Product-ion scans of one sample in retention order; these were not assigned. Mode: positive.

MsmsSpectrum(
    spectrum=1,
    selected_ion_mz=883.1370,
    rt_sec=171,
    mass=[208.0621, 211.0617, 297.9653, 378.0283, 396.0362, 424.0331, 425.0218, 425.0492, 457.1215, 467.0212, 468.0221, 469.0323, 470.0356, 471.0299],
    int=[17, 5, 4, 6, 11, 19, 8, 9, 4, 7, 25, 100, 34, 11]
)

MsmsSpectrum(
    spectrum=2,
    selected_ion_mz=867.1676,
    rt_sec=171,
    mass=[162.0539, 208.0591, 209.0538, 282.0256, 386.2379, 453.0583, 454.0627, 455.0681, 469.0309, 471.0745, 472.0695, 609.2233, 659.3462, 704.4225],
    int=[14, 32, 7, 9, 5, 100, 37, 10, 6, 25, 8, 6, 6, 6]
)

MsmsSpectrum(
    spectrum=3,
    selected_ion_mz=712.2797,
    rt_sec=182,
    mass=[184.0699, 204.0845, 211.1477, 212.0864, 214.0877, 235.1006, 242.1483, 330.1220, 331.1207, 348.1292, 349.1329, 370.1085, 446.2177, 515.2581],
    int=[9, 6, 6, 6, 8, 6, 7, 67, 20, 100, 19, 9, 6, 6]
)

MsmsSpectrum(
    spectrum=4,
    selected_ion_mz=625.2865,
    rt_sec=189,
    mass=[136.0758, 143.0802, 189.0882, 191.0848, 219.0740, 393.9591, 475.9893, 477.9936, 540.0037, 541.0042, 558.0173, 621.9519, 622.0287, 623.0317],
    int=[5, 6, 4, 6, 5, 5, 7, 12, 13, 5, 8, 6, 100, 37]
)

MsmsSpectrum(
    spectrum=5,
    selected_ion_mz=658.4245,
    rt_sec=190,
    mass=[115.0845, 146.0593, 173.1283, 174.0559, 175.0686, 175.1190, 192.0671, 213.0996, 213.1581, 245.1099, 310.0801, 323.1653, 353.2146, 658.4216],
    int=[10, 15, 10, 12, 11, 22, 14, 9, 12, 9, 9, 9, 13, 100]
)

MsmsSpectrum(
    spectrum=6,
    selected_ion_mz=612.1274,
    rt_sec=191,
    mass=[146.0583, 182.0791, 192.0634, 200.0990, 228.1344, 230.0116, 248.0210, 266.0329, 267.0373, 284.0455, 421.0676, 422.0710, 439.0804, 440.0815],
    int=[12, 5, 10, 5, 7, 34, 33, 87, 18, 6, 100, 23, 12, 6]
)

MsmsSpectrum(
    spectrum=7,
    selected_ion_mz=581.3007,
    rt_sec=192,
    mass=[146.0574, 192.0659, 202.0827, 256.0870, 261.1624, 273.1191, 274.1196, 279.1320, 375.1632, 391.1711, 392.1790, 392.2084, 420.1814, 457.2729],
    int=[12, 13, 71, 9, 13, 100, 16, 10, 9, 10, 12, 11, 15, 14]
)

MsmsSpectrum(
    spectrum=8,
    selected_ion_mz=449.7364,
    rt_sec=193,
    mass=[101.0683, 129.1026, 136.0750, 147.1185, 157.1331, 159.0938, 181.0989, 183.1393, 185.1260, 201.1241, 211.1451, 292.1297, 298.1756, 397.1978],
    int=[13, 16, 100, 12, 12, 16, 47, 11, 17, 19, 12, 12, 19, 17]
)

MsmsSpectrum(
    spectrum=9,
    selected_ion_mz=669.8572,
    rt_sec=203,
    mass=[122.0979, 157.1045, 200.1398, 228.1312, 238.1226, 256.1283, 273.1723, 429.2420, 429.2671, 440.2059, 467.2208, 483.2501, 622.0163, 646.3001],
    int=[7, 7, 100, 31, 21, 8, 10, 8, 14, 12, 7, 8, 10, 8]
)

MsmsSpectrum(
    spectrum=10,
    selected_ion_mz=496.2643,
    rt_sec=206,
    mass=[155.1152, 175.1201, 187.1443, 208.0641, 215.1380, 229.1450, 251.0705, 265.0990, 451.2775, 452.2625, 466.2704, 478.2681, 493.2795, 494.2834],
    int=[9, 32, 100, 9, 24, 9, 10, 13, 11, 16, 16, 10, 49, 41]
)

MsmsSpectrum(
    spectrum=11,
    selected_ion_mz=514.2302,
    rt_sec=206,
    mass=[110.0730, 116.0680, 120.0805, 129.0678, 147.1081, 156.0736, 172.0743, 175.0874, 175.1153, 217.0959, 245.0954, 253.1226, 262.1215, 349.1425],
    int=[9, 10, 100, 10, 11, 9, 9, 21, 11, 30, 14, 9, 16, 9]
)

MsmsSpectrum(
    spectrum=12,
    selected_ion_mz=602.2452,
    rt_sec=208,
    mass=[102.0572, 127.0520, 136.0753, 150.0910, 206.1142, 244.1263, 256.0944, 274.1021, 275.1744, 279.1301, 329.1431, 454.2682, 520.2794, 550.2909],
    int=[36, 51, 100, 32, 64, 27, 84, 40, 32, 26, 27, 38, 28, 26]
)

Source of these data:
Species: Mus musculus
Instrument: maXis
Study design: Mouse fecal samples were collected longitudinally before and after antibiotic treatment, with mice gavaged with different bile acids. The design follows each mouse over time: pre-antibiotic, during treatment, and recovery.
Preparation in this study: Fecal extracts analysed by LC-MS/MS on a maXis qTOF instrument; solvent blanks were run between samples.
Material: feces
Method: maXis qTOF, LC-MS/MS
Treatment: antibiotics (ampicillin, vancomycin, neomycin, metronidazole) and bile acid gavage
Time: before antibiotics
Study: Antibiotic Mice Gavage Fecal Longitudinal Study
